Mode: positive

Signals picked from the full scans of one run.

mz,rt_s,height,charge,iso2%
154.977,824,1.1e1,-,-
101.075,826,1.5e1,-,-
290.609,826,9.1e0,-,-
103.962,826,6.0e0,-,-
140.470,826,3.0e0,-,-
241.890,826,2.0e1,-,-
284.915,826,1.9e1,-,-
114.014,826,8.1e0,-,-
167.986,826,5.1e0,-,-
658.507,827,1.0e1,-,-
790.607,827,7.1e0,-,-
304.895,827,4.1e0,-,-
539.207,827,1.9e1,-,-
113.961,827,1.2e1,-,-
243.886,828,3.5e1,-,-
140.996,828,3.4e1,-,-
286.911,828,9.1e0,-,-
142.987,829,1.5e1,-,-
151.981,829,6.1e0,-,-
400.410,829,3.0e0,-,-
101.970,830,8.3e0,-,-
112.521,831,2.8e1,-,-
536.176,831,4.7e0,-,-
131.530,831,3.0e0,-,-
115.968,831,2.8e1,-,-
167.995,831,5.1e0,-,-
140.467,831,4.1e0,-,-
113.969,832,1.6e1,-,-
642.515,832,7.1e0,-,-
247.881,832,5.1e0,-,-
101.507,832,1.3e1,-,-
378.361,832,6.0e0,-,-
124.964,832,5.1e0,-,-
760.595,832,3.0e0,-,-
158.969,833,2.5e1,-,-
541.194,833,3.0e0,-,-
146.983,833,8.0e0,-,-
103.964,833,3.0e0,-,-
186.982,834,3.2e1,-,-
117.963,834,1.1e1,-,-
